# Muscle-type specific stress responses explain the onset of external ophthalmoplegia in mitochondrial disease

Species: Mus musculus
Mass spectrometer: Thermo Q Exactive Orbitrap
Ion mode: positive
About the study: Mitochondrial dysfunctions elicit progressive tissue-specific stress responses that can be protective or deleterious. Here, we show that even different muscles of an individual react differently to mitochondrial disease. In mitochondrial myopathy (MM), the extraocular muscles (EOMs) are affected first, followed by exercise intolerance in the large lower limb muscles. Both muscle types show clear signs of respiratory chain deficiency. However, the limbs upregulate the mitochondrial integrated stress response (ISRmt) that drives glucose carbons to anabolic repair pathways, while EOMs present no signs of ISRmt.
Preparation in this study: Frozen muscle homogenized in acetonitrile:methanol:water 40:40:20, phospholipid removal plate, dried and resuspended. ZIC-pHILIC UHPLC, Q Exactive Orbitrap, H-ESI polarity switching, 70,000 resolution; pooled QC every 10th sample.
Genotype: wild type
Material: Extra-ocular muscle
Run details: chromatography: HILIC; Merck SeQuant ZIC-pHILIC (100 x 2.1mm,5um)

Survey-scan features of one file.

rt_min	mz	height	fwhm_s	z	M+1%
4.28	185.129	1.8e5	13	-	-
4.28	187.096	1.7e5	18	-	-
4.28	318.191	1.7e5	15	-	-
4.28	56.013	1.5e5	17	-	-
4.28	421.229	1.2e5	12	-	-
4.30	144.982	8.8e5	42	-	-
4.30	275.196	5.8e5	13	-	-
4.30	212.149	1.8e5	11	-	-
4.30	371.315	1.6e5	8	-	-
4.30	100.039	1.6e5	12	-	-
4.30	121.086	1.3e5	8	-	-
4.30	302.136	1.3e5	13	-	-
4.30	141.055	1.3e5	15	-	-
4.30	366.167	1.3e5	6	-	-
4.30	243.134	1.1e5	12	-	-
4.30	184.118	1.1e5	9	-	-
4.30	256.175	1.1e5	53	-	-
4.32	70.048	2.5e6	9	-	-
4.32	372.186	1.2e6	12	1	15
4.32	377.142	7.4e5	13	1	21
4.32	393.115	6.2e5	12	1	22
4.32	458.223	5.2e5	12	1	23
4.32	196.118	4.1e5	11	-	-
4.32	280.154	4.0e5	15	-	-
4.32	203.139	2.5e5	12	-	-
4.32	179.091	1.8e5	17	-	-
4.32	123.040	1.5e5	12	-	-
4.32	202.144	1.5e5	20	-	-
4.32	203.091	1.4e5	41	-	-
4.32	165.091	1.3e5	47	-	-
4.32	86.068	1.2e5	16	-	-
4.32	169.097	1.1e5	9	-	-
4.32	472.202	1.1e5	16	-	-
4.34	355.160	2.4e6	13	1	14
4.34	337.149	1.7e6	13	1	15
4.34	116.071	1.5e6	16	1	6
4.34	212.103	6.6e5	13	-	-
4.34	228.196	3.5e5	71	-	-
4.34	206.081	3.3e5	13	-	-
4.34	141.004	2.4e5	12	-	-
4.34	208.133	2.1e5	13	-	-
4.34	262.145	1.8e5	7	-	-
4.34	215.102	1.6e5	12	-	-
4.34	246.134	1.4e5	18	-	-
4.34	151.061	1.4e5	13	-	-
4.34	171.099	1.4e5	6	-	-
4.34	186.222	1.2e5	22	-	-
4.34	153.091	1.1e5	50	-	-
4.36	59.061	1.5e6	7	-	-
4.36	219.086	4.8e5	11	-	-
4.36	121.051	4.7e5	9	-	-
4.36	109.032	2.6e5	11	-	-
4.36	185.081	1.5e5	11	-	-
4.36	266.176	1.2e5	8	-	-
4.36	339.345	1.1e5	49	-	-
4.38	332.331	1.7e6	36	1	24
4.38	714.468	2.2e5	49	1	73
4.38	169.086	1.7e5	50	-	-
4.38	160.076	1.3e5	25	-	-
4.38	84.081	1.2e5	23	-	-
4.40	270.315	7.1e5	29	1	23
4.40	217.118	5.4e5	21	-	-
4.40	252.109	2.9e5	14	-	-
4.40	117.066	2.1e5	15	-	-
4.40	327.122	2.1e5	19	-	-
4.40	222.170	1.6e5	46	-	-
4.40	137.096	1.1e5	18	-	-
4.42	134.060	2.4e6	9	1	11
4.42	203.178	2.8e5	11	-	-
4.42	151.087	1.5e5	18	-	-
4.42	99.092	1.4e5	36	-	-
4.44	160.097	4.6e5	47	-	-
4.44	118.082	1.4e5	21	-	-
4.46	142.086	1.1e6	16	1	11
4.46	244.191	1.1e5	20	-	-
4.46	129.078	1.1e5	14	-	-
4.46	283.140	1.1e5	16	-	-
4.48	145.050	2.5e5	16	-	-
4.48	214.155	1.3e5	16	-	-
4.50	244.154	1.8e6	18	1	14
4.50	249.144	6.3e5	16	-	-
4.50	200.164	5.7e5	35	-	-
4.50	162.076	5.4e5	22	-	-
4.50	181.053	4.7e5	13	-	-
4.50	158.081	3.9e5	65	-	-
4.50	186.076	2.3e5	18	-	-
4.50	224.092	2.2e5	15	-	-
4.50	178.107	2.2e5	19	-	-
4.50	187.054	2.1e5	19	-	-
4.50	149.023	1.9e5	30	-	-
4.50	117.055	1.6e5	15	-	-
4.50	191.111	1.5e5	57	-	-
4.50	202.122	1.4e5	23	-	-
4.50	129.055	1.1e5	22	-	-
4.50	99.044	1.1e5	32	-	-
4.52	146.980	4.3e5	126	-	-
4.52	137.046	2.5e5	19	-	-
4.52	182.081	1.5e5	40	-	-
4.52	111.055	1.3e5	49	-	-
4.54	75.055	4.4e5	13	-	-
4.54	130.123	4.1e5	33	-	-
4.54	92.016	2.3e5	13	-	-
4.54	284.331	1.7e5	34	-	-
4.54	320.145	1.5e5	29	-	-
4.54	140.071	1.2e5	51	-	-
4.54	145.097	1.1e5	14	-	-
4.54	192.123	1.1e5	46	-	-
4.55	266.139	6.7e5	18	-	-
4.55	214.180	1.6e5	40	-	-
4.55	260.072	1.1e5	33	-	-
4.57	320.243	6.1e5	35	-	-
4.57	204.087	1.6e5	26	-	-
4.57	102.055	1.5e5	16	-	-
4.57	84.044	1.1e5	11	-	-
4.59	150.113	2.4e6	7	-	-
4.59	193.134	2.3e5	51	-	-
4.59	304.317	1.3e5	6	-	-
4.61	242.100	2.5e6	29	1	10
4.61	98.024	2.0e5	13	-	-
4.61	256.165	1.9e5	35	-	-
4.61	170.057	1.1e5	11	-	-
4.63	258.074	1.1e6	28	1	11
4.63	196.170	2.2e5	36	-	-
4.63	113.071	1.9e5	13	-	-
4.63	152.071	1.6e5	19	-	-
4.63	171.065	1.5e5	19	-	-
4.63	286.103	1.5e5	15	-	-
4.63	390.223	1.3e5	32	-	-
4.63	284.162	1.3e5	20	-	-
4.63	211.119	1.1e5	19	-	-
4.65	134.027	2.3e6	20	1	5
4.65	311.127	3.1e5	26	-	-
4.65	167.107	2.1e5	70	-	-
4.65	220.100	1.5e5	13	-	-
4.65	220.204	1.4e5	27	-	-
4.65	230.175	1.2e5	23	-	-
4.65	55.029	1.2e5	27	-	-
4.65	288.180	1.2e5	26	-	-
4.65	304.323	1.1e5	5	-	-
4.67	90.055	7.7e5	46	-	-
4.67	236.113	2.5e5	20	-	-
4.67	191.048	1.5e5	21	-	-
4.67	137.081	1.5e5	27	-	-
4.67	388.342	1.1e5	28	-	-
4.67	239.128	1.1e5	51	-	-
4.69	323.181	6.3e5	28	-	-
4.69	401.114	4.1e5	30	-	-
4.69	171.102	1.6e5	30	-	-
4.69	181.064	1.6e5	21	-	-
4.69	321.246	1.4e5	39	-	-
4.69	253.118	1.2e5	35	-	-
4.71	144.138	1.7e6	9	-	-
4.71	221.116	4.3e5	25	-	-
4.71	461.210	4.2e5	23	-	-
4.71	73.065	1.9e5	66	-	-
4.71	175.108	1.9e5	36	-	-
4.71	72.044	1.8e5	39	-	-
4.71	265.176	1.7e5	27	-	-
4.71	88.022	1.7e5	27	-	-
4.71	304.276	1.4e5	12	-	-
4.71	223.125	1.4e5	29	-	-
4.71	267.159	1.1e5	37	-	-
4.73	59.061	1.6e6	20	1	4
4.73	98.024	2.5e5	9	-	-
4.73	391.284	1.6e5	75	-	-
4.73	71.049	1.2e5	7	-	-
4.77	220.109	9.1e5	21	-	-
4.77	222.122	8.8e5	28	-	-
4.77	172.097	3.9e5	48	-	-
4.77	232.145	3.2e5	16	-	-
4.77	304.285	3.0e5	17	-	-
4.77	240.102	1.9e5	21	-	-
4.77	59.073	1.7e5	19	-	-
4.77	85.028	1.6e5	12	-	-
4.77	99.055	1.3e5	20	-	-
4.79	126.077	7.7e5	13	-	-
4.79	74.060	6.2e5	39	-	-
4.79	288.253	1.4e5	33	-	-
4.79	157.097	1.2e5	21	-	-
4.81	212.237	2.3e5	38	-	-
4.81	85.028	2.2e5	14	-	-
4.81	246.114	1.7e5	30	-	-
4.81	122.081	1.5e5	21	-	-
4.81	199.181	1.1e5	22	-	-
4.83	110.060	4.2e5	13	-	-
4.83	59.073	1.4e5	14	-	-
4.83	324.184	1.1e5	23	-	-
4.85	400.244	1.4e5	9	-	-
4.85	197.154	1.3e5	16	-	-
4.85	127.087	1.3e5	35	-	-
4.85	117.066	1.1e5	15	-	-
4.87	239.139	1.8e6	112	1	18
4.87	313.176	1.5e5	49	-	-
4.89	182.048	7.2e5	24	-	-
4.89	259.173	3.6e5	24	-	-
4.89	419.315	2.4e5	38	-	-
4.89	151.061	1.9e5	14	-	-
4.89	376.101	1.7e5	15	-	-
4.89	120.066	1.5e5	15	-	-
4.89	312.130	1.5e5	14	-	-
